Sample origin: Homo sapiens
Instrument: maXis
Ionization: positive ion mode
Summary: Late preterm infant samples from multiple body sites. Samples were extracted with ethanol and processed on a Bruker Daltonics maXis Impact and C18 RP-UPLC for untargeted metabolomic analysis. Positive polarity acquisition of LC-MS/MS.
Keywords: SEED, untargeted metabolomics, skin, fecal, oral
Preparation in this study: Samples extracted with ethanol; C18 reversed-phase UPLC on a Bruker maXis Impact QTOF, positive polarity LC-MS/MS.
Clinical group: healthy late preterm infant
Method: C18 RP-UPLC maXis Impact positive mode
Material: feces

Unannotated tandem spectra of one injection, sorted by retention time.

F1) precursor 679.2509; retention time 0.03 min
质荷比 相对强度
365.1360 1.000
337.1041 0.489
366.1418 0.209
338.1086 0.104

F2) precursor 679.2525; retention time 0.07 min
质荷比 相对强度
365.1364 1.000
337.1047 0.470
366.1395 0.233
338.1090 0.105
367.1379 0.026
339.1131 0.023

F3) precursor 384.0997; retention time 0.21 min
质荷比 相对强度
149.0596 1.000
105.0337 0.299
225.0600 0.173
199.0453 0.154
355.1023 0.141
150.0635 0.102
234.9604 0.090
384.1006 0.071
201.0444 0.059
356.1056 0.058

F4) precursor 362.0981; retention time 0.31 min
质荷比 相对强度
347.0956 1.000
203.0526 0.646
191.0394 0.182
127.0387 0.170
185.0420 0.144
97.0285 0.141
263.0608 0.122
272.0667 0.117
105.0329 0.110
85.0285 0.098

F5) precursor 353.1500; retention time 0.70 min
质荷比 相对强度
237.0662 1.000
219.0554 0.995
209.0708 0.921
191.0594 0.722
207.0557 0.453
267.1338 0.274
189.0439 0.267
133.0184 0.214
173.0494 0.170
151.0288 0.159

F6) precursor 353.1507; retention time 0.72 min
质荷比 相对强度
219.0562 1.000
237.0653 0.916
209.0705 0.748
191.0604 0.486
207.0540 0.321
189.0442 0.301
221.1282 0.254
267.1337 0.230
151.0305 0.193
133.0183 0.162

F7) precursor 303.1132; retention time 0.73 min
质荷比 相对强度
205.0391 1.000
187.0299 0.632
102.0914 0.398
157.0860 0.267
169.0208 0.210
133.0174 0.190
303.1128 0.154
123.1198 0.133
115.0071 0.119
191.0606 0.100

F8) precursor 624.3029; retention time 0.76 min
质荷比 相对强度
622.0330 1.000
378.2052 0.173
540.0101 0.100
588.2798 0.062
379.2084 0.036
558.0207 0.036
392.1939 0.035
477.9944 0.034
230.1395 0.034
408.2180 0.029

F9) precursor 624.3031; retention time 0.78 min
质荷比 相对强度
622.0326 1.000
378.2053 0.172
540.0101 0.091
588.2806 0.065
392.1946 0.046
230.1403 0.045
426.2281 0.045
477.9917 0.040
558.0190 0.037
408.2153 0.036

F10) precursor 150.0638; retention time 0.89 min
质荷比 相对强度
105.0355 1.000
95.0498 0.362
77.0401 0.264
106.0357 0.066
99.0066 0.048

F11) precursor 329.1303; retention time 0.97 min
质荷比 相对强度
149.0611 1.000
205.0406 0.460
105.0349 0.274
217.0780 0.191
187.0294 0.185
161.0501 0.092
199.0653 0.085
223.0499 0.073
169.0190 0.053
179.0605 0.053

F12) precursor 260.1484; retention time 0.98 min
质荷比 相对强度
171.0871 1.000
180.0930 0.477
217.0768 0.393
199.0654 0.232
118.0479 0.207
144.0636 0.201
127.0524 0.179
162.0836 0.150
235.0864 0.103
151.0712 0.078

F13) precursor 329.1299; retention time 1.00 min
质荷比 相对强度
149.0611 1.000
105.0348 0.284
205.0404 0.189
187.0298 0.135
217.0761 0.131
179.0599 0.067
161.0499 0.057
223.0525 0.050
199.0647 0.046
169.0187 0.042

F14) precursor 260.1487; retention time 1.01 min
质荷比 相对强度
171.0875 1.000
217.0778 0.633
180.0925 0.526
144.0635 0.210
118.0472 0.200
127.0539 0.196
199.0659 0.177
162.0832 0.154
125.0987 0.094
107.0865 0.091

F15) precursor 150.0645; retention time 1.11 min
质荷比 相对强度
105.0359 1.000
95.0499 0.306
77.0399 0.302
106.0395 0.093

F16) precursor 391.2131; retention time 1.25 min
质荷比 相对强度
230.1430 1.000
216.1258 0.588
309.1845 0.313
150.0936 0.290
307.1700 0.252
212.1310 0.226
339.2000 0.199
182.1206 0.196
357.2086 0.173
355.1883 0.143

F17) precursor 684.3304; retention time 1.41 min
质荷比 相对强度
438.2300 1.000
468.2410 0.662
277.1951 0.442
450.2296 0.315
439.2341 0.242
305.1911 0.213
504.2612 0.199
230.1449 0.175
469.2423 0.164
325.1464 0.161

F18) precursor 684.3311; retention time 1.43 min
质荷比 相对强度
438.2299 1.000
468.2428 0.570
277.1949 0.288
439.2332 0.254
305.1912 0.246
450.2339 0.222
196.1352 0.220
504.2621 0.190
469.2454 0.156
164.1114 0.133

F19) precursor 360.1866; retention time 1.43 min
质荷比 相对强度
163.0771 1.000
105.0353 0.725
86.0992 0.234
164.0802 0.112
106.0396 0.104
197.1310 0.098
139.0417 0.079
102.0933 0.073
140.0452 0.073
207.0668 0.056

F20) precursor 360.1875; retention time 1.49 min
质荷比 相对强度
163.0777 1.000
105.0354 0.711
197.1319 0.261
86.0968 0.201
139.0399 0.135
129.0672 0.114
164.0805 0.104
128.1103 0.099
134.0476 0.081
149.0582 0.079

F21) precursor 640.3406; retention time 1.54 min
质荷比 相对强度
394.2411 1.000
277.1949 0.463
424.2510 0.399
305.1914 0.371
395.2447 0.260
307.2084 0.159
230.1426 0.148
194.1215 0.131
406.2423 0.130
164.1085 0.127

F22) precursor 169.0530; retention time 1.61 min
质荷比 相对强度
111.0101 1.000
141.0570 0.461
126.0332 0.305
84.9613 0.156
69.0005 0.146
81.0359 0.089
110.9827 0.071
124.0188 0.068
95.0498 0.062
109.0678 0.058

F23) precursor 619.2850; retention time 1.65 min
质荷比 相对强度
373.1825 1.000
540.0167 0.676
297.1512 0.311
477.9983 0.298
295.1725 0.265
421.2068 0.264
403.1961 0.215
374.1859 0.204
439.2143 0.202
136.0791 0.185

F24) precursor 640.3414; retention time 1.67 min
质荷比 相对强度
394.2419 1.000
277.1972 0.622
424.2531 0.459
305.1926 0.249
196.1370 0.246
395.2444 0.219
307.2062 0.209
230.1428 0.199
406.2419 0.170
425.2549 0.134

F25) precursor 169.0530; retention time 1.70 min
质荷比 相对强度
111.0096 1.000
141.0576 0.375
126.0341 0.260
68.9995 0.136
84.9611 0.074
111.0455 0.066
109.0310 0.061
81.0364 0.058
124.0162 0.058
98.0392 0.042

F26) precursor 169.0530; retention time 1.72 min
质荷比 相对强度
111.0100 1.000
141.0569 0.310
126.0342 0.242
68.9990 0.125
84.9606 0.069
81.0352 0.050
111.0469 0.048
124.0177 0.041
112.0124 0.039
127.0375 0.029

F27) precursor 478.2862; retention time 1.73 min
质荷比 相对强度
230.1429 1.000
277.1992 0.462
212.1317 0.461
325.2187 0.313
164.1091 0.190
394.2416 0.190
194.1209 0.189
248.1526 0.174
307.2074 0.156
424.2552 0.145

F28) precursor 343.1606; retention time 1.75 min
质荷比 相对强度
105.0354 1.000
163.0788 0.900
181.0536 0.142
106.0396 0.069
164.0843 0.054
215.0288 0.036
123.0498 0.031
233.0781 0.029
215.0656 0.028

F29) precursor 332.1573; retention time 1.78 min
质荷比 相对强度
149.0627 1.000
105.0359 0.321
150.0667 0.107
128.1115 0.021

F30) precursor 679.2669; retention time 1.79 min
质荷比 相对强度
365.1445 1.000
337.1118 0.543
366.1494 0.298
338.1143 0.127
367.1494 0.036
414.1955 0.028

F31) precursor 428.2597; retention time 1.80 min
质荷比 相对强度
183.1167 1.000
155.1212 0.750
169.1368 0.491
181.1009 0.344
125.1098 0.324
153.1060 0.261
127.1255 0.235
156.1242 0.119
197.1331 0.112
184.1226 0.099

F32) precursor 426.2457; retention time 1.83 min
质荷比 相对强度
183.1172 1.000
181.1006 0.990
125.1103 0.882
153.1059 0.677
155.1217 0.603
169.1380 0.408
139.0444 0.210
127.1256 0.188
133.0640 0.137
180.9960 0.101

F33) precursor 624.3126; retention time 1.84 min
质荷比 相对强度
622.0438 1.000
540.0190 0.102
263.1450 0.047
235.1501 0.044
378.2138 0.036
477.9989 0.035
558.0312 0.032
476.0063 0.028
265.1581 0.021
393.9810 0.020

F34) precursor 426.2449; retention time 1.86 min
质荷比 相对强度
181.1012 1.000
125.1091 0.783
153.1055 0.625
183.1163 0.540
169.1371 0.235
155.1214 0.219
265.1501 0.165
133.0634 0.140
139.0406 0.103
127.1255 0.100

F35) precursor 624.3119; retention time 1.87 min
质荷比 相对强度
622.0435 1.000
540.0199 0.107
263.1446 0.058
378.2119 0.057
235.1490 0.049
477.9994 0.036
558.0320 0.032
476.0051 0.021

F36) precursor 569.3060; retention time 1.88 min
质荷比 相对强度
323.2048 1.000
371.2246 0.240
353.2167 0.231
389.2376 0.208
196.1395 0.198
337.1116 0.188
324.2079 0.183
164.1082 0.141
230.1450 0.127
245.1907 0.115

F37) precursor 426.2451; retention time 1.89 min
质荷比 相对强度
181.1015 1.000
125.1100 0.981
153.1062 0.580
265.1508 0.229
183.1148 0.217
155.1214 0.184
182.1053 0.145
169.1379 0.119
133.0647 0.106
180.9928 0.084

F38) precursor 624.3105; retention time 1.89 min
质荷比 相对强度
622.0431 1.000
540.0197 0.103
235.1486 0.064
263.1453 0.056
378.2110 0.051
558.0312 0.034
477.9992 0.033
476.0041 0.022
408.2230 0.022
393.9789 0.020

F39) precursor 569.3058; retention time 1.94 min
质荷比 相对强度
323.2051 1.000
371.2267 0.301
196.1373 0.298
324.2081 0.260
353.2161 0.236
245.1921 0.214
164.1112 0.200
389.2371 0.191
230.1432 0.178
337.1132 0.097

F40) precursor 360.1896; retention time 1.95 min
质荷比 相对强度
163.0791 1.000
105.0357 0.673
235.0545 0.262
217.0433 0.257
199.0329 0.134
164.0835 0.102
106.0401 0.063
215.0291 0.054

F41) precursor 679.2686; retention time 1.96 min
质荷比 相对强度
365.1446 1.000
337.1132 0.572
366.1491 0.234
338.1168 0.118
367.1489 0.070
339.1190 0.031

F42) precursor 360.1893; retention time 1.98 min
质荷比 相对强度
163.0788 1.000
105.0367 0.917
217.0446 0.240
235.0531 0.222
164.0851 0.094
181.0562 0.065
197.0157 0.053
149.0637 0.050

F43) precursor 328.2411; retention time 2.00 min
质荷比 相对强度
149.0631 1.000
105.0359 0.488
217.0424 0.103
95.0522 0.049

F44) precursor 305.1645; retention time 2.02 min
质荷比 相对强度
305.1646 1.000
137.0630 0.506
122.0388 0.048
215.0283 0.032
138.0666 0.031
105.0371 0.028
167.0732 0.021
149.0650 0.015
241.0889 0.015
149.0134 0.014

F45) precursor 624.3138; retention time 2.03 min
质荷比 相对强度
622.0448 1.000
378.2127 0.124
263.1457 0.118
235.1498 0.112
540.0200 0.089
265.1617 0.056
293.1554 0.055
408.2244 0.046
478.0018 0.036
558.0303 0.035

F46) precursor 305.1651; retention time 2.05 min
质荷比 相对强度
305.1648 1.000
137.0632 0.421
138.0670 0.044
122.0404 0.025
153.0760 0.023
155.0401 0.023
181.0686 0.021
149.0676 0.017
105.0352 0.014
235.0533 0.013

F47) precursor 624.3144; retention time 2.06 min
质荷比 相对强度
622.0456 1.000
263.1459 0.143
235.1498 0.120
378.2129 0.110
540.0203 0.092
293.1565 0.056
265.1610 0.047
408.2234 0.043
478.0027 0.039
558.0312 0.035

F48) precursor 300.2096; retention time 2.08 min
质荷比 相对强度
137.0637 1.000
141.1060 0.561
89.0626 0.336
211.1114 0.322
133.0909 0.176
113.1108 0.146
169.1017 0.143
122.0398 0.120
215.0295 0.102
138.0659 0.087

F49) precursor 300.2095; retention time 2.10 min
质荷比 相对强度
141.1057 1.000
137.0623 0.696
211.1136 0.341
89.0623 0.281
133.0894 0.238
169.1022 0.195
113.1101 0.164
142.1080 0.077
86.1001 0.075
113.0395 0.073

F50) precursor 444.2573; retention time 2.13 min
质荷比 相对强度
199.1133 1.000
171.1175 0.637
114.0946 0.282
143.1216 0.279
181.1029 0.270
133.0638 0.216
86.1000 0.114
200.1142 0.086
185.1363 0.075
153.1080 0.063

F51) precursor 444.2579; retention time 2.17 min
质荷比 相对强度
199.1132 1.000
171.1180 0.515
114.0948 0.311
143.1218 0.304
181.1021 0.210
86.0993 0.136
133.0634 0.109
200.1153 0.092
185.1337 0.070
246.1520 0.065

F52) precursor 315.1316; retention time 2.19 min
质荷比 相对强度
149.0639 1.000
105.0365 0.353
150.0678 0.126
106.0409 0.032

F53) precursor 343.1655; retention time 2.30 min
质荷比 相对强度
163.0798 1.000
105.0372 0.980
153.0604 0.351
185.0871 0.303
181.0558 0.250
154.0683 0.103
164.0840 0.096
106.0394 0.072
125.0625 0.056
95.0523 0.040

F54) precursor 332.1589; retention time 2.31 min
质荷比 相对强度
149.0643 1.000
105.0367 0.277
167.0749 0.119
150.0673 0.096
137.0643 0.085

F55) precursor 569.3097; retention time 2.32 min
质荷比 相对强度
323.2070 1.000
324.2107 0.195
371.2299 0.142
196.1395 0.141
164.1122 0.125
353.2186 0.120
245.1945 0.103
389.2415 0.090
210.1192 0.063
230.1467 0.062

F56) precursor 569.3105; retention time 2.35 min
质荷比 相对强度
323.2070 1.000
196.1398 0.232
324.2104 0.195
371.2299 0.193
353.2187 0.157
245.1935 0.125
389.2410 0.122
164.1123 0.111
230.1459 0.078
533.2888 0.074

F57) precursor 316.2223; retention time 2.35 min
质荷比 相对强度
149.0645 1.000
105.0365 0.392
102.0946 0.365
123.1209 0.108
150.0690 0.100
316.2237 0.051
115.0424 0.048
128.1107 0.046
106.0396 0.031
84.0833 0.029

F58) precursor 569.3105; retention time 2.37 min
质荷比 相对强度
323.2071 1.000
196.1393 0.288
371.2299 0.242
324.2105 0.192
353.2190 0.190
389.2413 0.150
245.1940 0.149
164.1123 0.122
230.1463 0.098
533.2886 0.093

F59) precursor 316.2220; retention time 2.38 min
质荷比 相对强度
149.0647 1.000
105.0368 0.387
102.0950 0.244
150.0682 0.115
123.1203 0.080
316.2217 0.042
106.0400 0.034
81.0726 0.030
115.0428 0.025

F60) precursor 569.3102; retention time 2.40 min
质荷比 相对强度
323.2072 1.000
196.1395 0.288
371.2300 0.241
324.2104 0.200
353.2188 0.176
245.1937 0.153
389.2411 0.149
164.1121 0.134
230.1464 0.101
533.2886 0.081

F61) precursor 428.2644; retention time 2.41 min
质荷比 相对强度
183.1187 1.000
155.1227 0.641
169.1389 0.368
127.1270 0.161
156.1253 0.113
197.1349 0.109
98.0994 0.094
86.1004 0.092
184.1214 0.077
243.0594 0.070

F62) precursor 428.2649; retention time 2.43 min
质荷比 相对强度
183.1197 1.000
155.1226 0.801
169.1411 0.443
127.1268 0.224
86.1002 0.156
98.0999 0.151
105.0362 0.131
156.1275 0.106
209.0847 0.096
229.1635 0.085

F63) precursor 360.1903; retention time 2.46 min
质荷比 相对强度
163.0806 1.000
105.0370 0.556
128.1113 0.439
86.1002 0.158
167.0759 0.149
123.0479 0.081
149.0641 0.080
185.0873 0.065
149.0195 0.063
130.0522 0.058

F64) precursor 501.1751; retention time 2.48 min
质荷比 相对强度
501.1761 1.000
185.0867 0.166
153.0597 0.035
317.0946 0.031
403.1064 0.028
170.0638 0.022
186.0894 0.022
219.0263 0.018
259.0737 0.018
471.1277 0.017

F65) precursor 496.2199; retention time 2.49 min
质荷比 相对强度
185.0874 1.000
153.0603 0.200
186.0901 0.095
227.0988 0.093
251.1328 0.093
209.0875 0.093
154.0676 0.070
197.0861 0.069
170.0618 0.060
133.0543 0.051

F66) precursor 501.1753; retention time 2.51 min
质荷比 相对强度
501.1758 1.000
185.0868 0.179
153.0595 0.038
317.0964 0.033
403.1027 0.031
268.0784 0.029
259.0767 0.028
219.0234 0.023
170.0630 0.019
313.0719 0.018

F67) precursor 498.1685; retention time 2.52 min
质荷比 相对强度
185.0874 1.000
153.0602 0.199
186.0896 0.105
209.0875 0.102
227.0999 0.090
154.0673 0.071
197.0872 0.069
170.0628 0.059
259.0732 0.057
194.0646 0.051

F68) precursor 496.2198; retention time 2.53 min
质荷比 相对强度
185.0871 1.000
153.0600 0.207
227.0991 0.097
186.0901 0.073
197.0857 0.072
209.0872 0.071
170.0626 0.070
194.0633 0.070
154.0663 0.062
251.1332 0.053

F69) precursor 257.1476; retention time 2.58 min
质荷比 相对强度
137.0647 1.000
133.0693 0.302
105.0733 0.203
138.0678 0.108
122.0402 0.077
165.0964 0.076
121.0682 0.054
107.0535 0.034
103.0578 0.032
105.0441 0.032

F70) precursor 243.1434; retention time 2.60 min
质荷比 相对强度
84.0480 1.000
86.1005 0.765
132.1066 0.199
197.1376 0.140
241.1503 0.101
137.1040 0.082
87.1048 0.069
109.0683 0.068
95.0528 0.061
139.0811 0.058

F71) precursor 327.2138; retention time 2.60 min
质荷比 相对强度
89.0637 1.000
133.0910 0.267
325.1760 0.230
239.1505 0.163
221.1361 0.130
177.1203 0.126
289.1121 0.062
217.0841 0.061
87.0491 0.057
134.0963 0.053

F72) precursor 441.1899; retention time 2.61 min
质荷比 相对强度
441.1895 1.000
261.0746 0.169
252.1381 0.162
217.1292 0.108
137.0658 0.082
129.1070 0.076
251.1333 0.074
217.0831 0.069
309.1156 0.067
166.0580 0.064

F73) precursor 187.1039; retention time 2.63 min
质荷比 相对强度
95.0894 1.000
123.0846 0.686
79.0583 0.354
105.0735 0.297
81.0737 0.280
93.0741 0.157
105.0500 0.150
67.0535 0.077
124.0885 0.070
96.0921 0.067

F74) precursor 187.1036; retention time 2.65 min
质荷比 相对强度
95.0896 1.000
123.0849 0.749
81.0735 0.309
79.0580 0.295
105.0732 0.245
67.0589 0.083
124.0875 0.082
95.0539 0.081
96.0921 0.077
105.0492 0.066

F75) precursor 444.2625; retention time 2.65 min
质荷比 相对强度
199.1153 1.000
171.1194 0.562
114.0955 0.381
143.1233 0.376
181.1035 0.173
133.0661 0.164
86.1005 0.143
153.1084 0.111
200.1194 0.110
185.1353 0.097

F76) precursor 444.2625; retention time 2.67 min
质荷比 相对强度
199.1156 1.000
171.1193 0.693
143.1236 0.479
114.0954 0.359
86.1003 0.188
185.1361 0.163
133.0667 0.157
181.1046 0.136
125.1118 0.087
153.1071 0.082

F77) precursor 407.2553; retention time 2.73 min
质荷比 相对强度
323.2095 1.000
230.1477 0.941
391.2090 0.662
371.2332 0.395
164.1131 0.368
212.1355 0.282
196.1418 0.195
194.1249 0.188
324.2126 0.171
353.2180 0.171

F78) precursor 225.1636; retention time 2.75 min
质荷比 相对强度
207.1577 1.000
179.1617 0.337
225.1673 0.275
96.0723 0.242
95.0630 0.141
109.0791 0.139
208.1615 0.114
105.0387 0.099
180.1632 0.085
119.0908 0.065

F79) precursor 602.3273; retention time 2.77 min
质荷比 相对强度
217.1276 1.000
357.1951 0.200
255.1052 0.199
283.1625 0.191
227.1101 0.181
213.1311 0.151
337.1223 0.128
218.1293 0.118
273.1200 0.109
325.1735 0.106

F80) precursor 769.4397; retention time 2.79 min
质荷比 相对强度
553.3460 1.000
523.3344 0.756
335.2098 0.745
307.2141 0.515
305.1988 0.490
277.2017 0.482
317.1984 0.376
434.2825 0.297
524.3372 0.271
554.3456 0.269

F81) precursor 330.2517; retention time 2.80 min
质荷比 相对强度
149.0656 1.000
105.0379 0.260
86.0993 0.120
185.1738 0.064
150.0698 0.058
72.0835 0.030
231.1791 0.029
106.0417 0.023

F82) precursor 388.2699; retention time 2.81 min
质荷比 相对强度
133.0909 1.000
89.0636 0.916
177.1196 0.429
371.2459 0.163
174.1192 0.141
221.1487 0.096
134.0954 0.062
215.0682 0.062
117.0566 0.053
195.1275 0.045

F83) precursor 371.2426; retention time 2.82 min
质荷比 相对强度
89.0635 1.000
133.0919 0.877
369.2027 0.191
177.1190 0.182
149.0664 0.146
215.0698 0.093
87.0479 0.091
116.0745 0.088
86.1027 0.072
174.0670 0.069

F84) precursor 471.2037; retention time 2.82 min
质荷比 相对强度
471.2033 1.000
234.0954 0.264
283.1629 0.143
235.1006 0.094
441.1890 0.074
219.0720 0.058
185.0519 0.054
277.1130 0.042
86.1002 0.039
203.0615 0.037

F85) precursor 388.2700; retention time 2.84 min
质荷比 相对强度
89.0633 1.000
133.0913 0.774
177.1200 0.233
114.0965 0.123
128.1093 0.080
371.2392 0.079
87.0470 0.067
327.2144 0.051
215.0334 0.049
90.0667 0.048

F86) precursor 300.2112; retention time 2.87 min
质荷比 相对强度
130.0700 1.000
216.1326 0.349
202.1167 0.298
159.0709 0.231
143.1002 0.195
142.1293 0.180
145.0545 0.171
102.0958 0.156
181.0553 0.148
99.0483 0.134

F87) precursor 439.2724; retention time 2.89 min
质荷比 相对强度
152.0766 1.000
265.1651 0.498
237.1692 0.376
439.2744 0.173
153.0822 0.105
266.1719 0.064
139.0443 0.064
255.1441 0.057
154.0899 0.044
293.1671 0.038

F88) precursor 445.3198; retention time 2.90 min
质荷比 相对强度
199.1890 1.000
227.1851 0.500
86.1007 0.458
265.1538 0.261
219.1425 0.207
193.0931 0.115
185.1731 0.113
200.1929 0.103
201.1331 0.097
213.1696 0.076

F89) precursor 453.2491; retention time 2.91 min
质荷比 相对强度
453.2493 1.000
435.2383 0.772
225.1180 0.159
436.2421 0.152
239.1344 0.116
451.2378 0.114
267.1678 0.060
451.2841 0.058
283.1665 0.058
149.0652 0.057

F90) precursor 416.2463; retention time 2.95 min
质荷比 相对强度
216.1322 1.000
202.1163 0.390
159.0717 0.299
123.1220 0.268
416.2459 0.240
217.1345 0.130
145.0573 0.101
115.0438 0.094
99.0478 0.075
102.0940 0.064

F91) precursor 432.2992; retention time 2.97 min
质荷比 相对强度
133.0916 1.000
89.0639 0.964
177.1199 0.379
415.2740 0.162
249.0761 0.073
134.0942 0.071
231.0655 0.056
221.1477 0.048
87.0483 0.044
90.0670 0.040

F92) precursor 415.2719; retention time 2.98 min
质荷比 相对强度
202.1163 1.000
89.0639 0.606
133.0917 0.510
216.1307 0.264
145.0562 0.247
239.1363 0.195
123.1234 0.141
177.1200 0.134
115.0448 0.114
159.0724 0.112

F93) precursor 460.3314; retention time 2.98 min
质荷比 相对强度
305.1033 1.000
249.0751 0.493
231.0639 0.330
287.0926 0.328
247.0957 0.146
213.0520 0.112
306.1075 0.102
133.0916 0.068
229.0853 0.064
177.1204 0.053

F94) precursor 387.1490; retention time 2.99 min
质荷比 相对强度
231.0637 1.000
249.0750 0.916
213.0533 0.316
232.0663 0.099
250.0791 0.098
195.0414 0.081
387.1486 0.045
140.0754 0.042
385.2330 0.035
175.0366 0.032

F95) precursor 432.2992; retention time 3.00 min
质荷比 相对强度
89.0636 1.000
133.0917 0.994
177.1196 0.369
249.0757 0.347
231.0646 0.195
415.2722 0.144
134.0943 0.096
247.1250 0.086
103.0426 0.073
107.0756 0.072

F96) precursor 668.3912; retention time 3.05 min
质荷比 相对强度
422.2845 1.000
277.2042 0.812
305.2002 0.421
452.2959 0.391
423.2874 0.261
307.2157 0.255
196.1419 0.219
278.2068 0.158
335.2133 0.154
434.2846 0.151

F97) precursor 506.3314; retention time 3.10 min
质荷比 相对强度
230.1491 1.000
277.2039 0.998
212.1380 0.562
422.2863 0.474
325.2278 0.447
164.1139 0.323
305.2020 0.306
267.1683 0.277
248.1609 0.264
307.2162 0.263

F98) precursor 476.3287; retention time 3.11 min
质荷比 相对强度
133.0922 1.000
89.0642 0.772
177.1204 0.340
459.3000 0.161
216.1329 0.144
134.0956 0.088
87.0486 0.067
221.1477 0.061
178.1249 0.053
264.1367 0.049

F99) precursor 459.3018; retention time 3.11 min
质荷比 相对强度
89.0637 1.000
133.0922 0.971
177.1211 0.184
249.1192 0.162
299.1332 0.085
107.0737 0.081
116.0778 0.080
295.1024 0.075
90.0688 0.069
86.1006 0.067

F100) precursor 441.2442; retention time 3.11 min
质荷比 相对强度
357.1978 1.000
264.1359 0.535
120.0864 0.438
198.1004 0.402
405.2195 0.294
358.2002 0.220
387.2099 0.182
228.1119 0.159
246.1237 0.152
210.1207 0.141

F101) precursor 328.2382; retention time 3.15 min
质荷比 相对强度
149.0673 1.000
98.1018 0.443
105.0387 0.279
181.0579 0.193
183.1948 0.159
123.0849 0.139
98.9794 0.119
211.1543 0.118
326.1832 0.112
107.0914 0.108

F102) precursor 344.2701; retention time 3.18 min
质荷比 相对强度
163.0838 1.000
105.0388 0.898
181.0586 0.512
86.1017 0.204
128.1136 0.130
140.0541 0.107
106.0422 0.101
164.0860 0.084
215.0330 0.074
125.0652 0.067

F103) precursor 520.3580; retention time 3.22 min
质荷比 相对强度
133.0924 1.000
89.0642 0.791
177.1211 0.351
503.3306 0.120
337.1217 0.108
291.1340 0.072
134.0969 0.072
221.1486 0.063
181.0582 0.058
267.1704 0.050

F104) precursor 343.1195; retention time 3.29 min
质荷比 相对强度
181.0584 1.000
105.0384 0.152
163.0828 0.122
140.0537 0.113
182.0618 0.078
153.0628 0.066
171.0740 0.041
155.0797 0.040
341.2108 0.034
130.1291 0.027

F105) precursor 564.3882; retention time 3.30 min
质荷比 相对强度
133.0926 1.000
89.0647 0.641
319.1224 0.460
177.1219 0.455
249.1248 0.208
547.3630 0.203
337.1220 0.146
301.1110 0.141
263.0941 0.107
221.1494 0.097

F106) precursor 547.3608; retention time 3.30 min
质荷比 相对强度
285.1449 1.000
133.0928 0.467
89.0649 0.418
319.1236 0.182
337.1204 0.142
286.1479 0.128
177.1211 0.095
283.1654 0.087
181.0587 0.078
301.1116 0.061

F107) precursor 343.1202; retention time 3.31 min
质荷比 相对强度
181.0590 1.000
105.0391 0.804
163.0831 0.707
130.1290 0.155
140.0534 0.143
341.2126 0.130
245.0850 0.106
182.0607 0.085
263.0942 0.080
164.0878 0.077

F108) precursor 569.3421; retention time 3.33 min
质荷比 相对强度
569.3434 1.000
249.1248 0.359
213.1342 0.217
267.1703 0.134
323.2118 0.113
307.1682 0.071
323.1651 0.065
250.1295 0.051
329.1452 0.049
245.1075 0.045

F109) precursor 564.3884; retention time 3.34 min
质荷比 相对强度
267.1700 1.000
319.1206 0.368
337.1259 0.348
321.1467 0.332
133.0916 0.266
249.1239 0.252
301.1452 0.240
323.1614 0.198
89.0657 0.152
261.0570 0.127

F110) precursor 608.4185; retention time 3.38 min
质荷比 相对强度
133.0929 1.000
89.0646 0.728
267.1707 0.703
177.1212 0.417
591.3901 0.238
608.4128 0.119
365.1576 0.091
221.1499 0.082
592.3957 0.081
268.1738 0.078

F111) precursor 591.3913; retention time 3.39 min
质荷比 相对强度
133.0932 1.000
89.0649 0.678
267.1726 0.320
177.1221 0.295
349.1806 0.136
87.0495 0.133
346.1342 0.124
351.1956 0.124
181.1071 0.099
275.1023 0.085

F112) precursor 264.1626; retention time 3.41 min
质荷比 相对强度
125.1025 1.000
97.1063 0.646
189.1225 0.477
107.0910 0.417
227.1388 0.352
151.1201 0.279
171.1104 0.267
83.0905 0.254
123.0863 0.249
209.1652 0.245

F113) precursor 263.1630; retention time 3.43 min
质荷比 相对强度
125.1028 1.000
97.1067 0.784
83.0907 0.491
107.0912 0.353
189.1220 0.319
227.1406 0.279
171.1116 0.238
135.0872 0.172
79.0591 0.130
123.0863 0.116

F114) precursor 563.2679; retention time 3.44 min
质荷比 相对强度
319.1236 1.000
301.1129 0.370
263.0947 0.273
320.1267 0.158
245.0830 0.152
247.1057 0.074
563.2679 0.065
267.1713 0.059
337.1239 0.058
302.1151 0.055

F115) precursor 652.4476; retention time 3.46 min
质荷比 相对强度
337.1232 1.000
133.0929 0.900
89.0647 0.480
177.1215 0.364
338.1277 0.172
635.4224 0.159
652.4491 0.098
636.4254 0.088
307.1664 0.086
221.1517 0.084

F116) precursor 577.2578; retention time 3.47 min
质荷比 相对强度
577.2576 1.000
337.1236 0.483
267.1704 0.420
265.1557 0.239
307.1689 0.216
291.1350 0.099
167.0782 0.069
263.1368 0.060
365.1545 0.059
338.1252 0.050

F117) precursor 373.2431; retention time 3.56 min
质荷比 相对强度
135.1246 1.000
193.1698 0.829
211.1809 0.803
109.1074 0.790
175.1580 0.520
151.1567 0.337
137.1039 0.297
133.1092 0.215
119.0920 0.166
151.1205 0.166

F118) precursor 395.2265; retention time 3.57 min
质荷比 相对强度
395.2273 1.000
393.2127 0.115
245.0851 0.063
263.0962 0.055
227.0710 0.030
211.1849 0.029
299.1331 0.025
211.1063 0.023
375.1871 0.022
213.1385 0.022
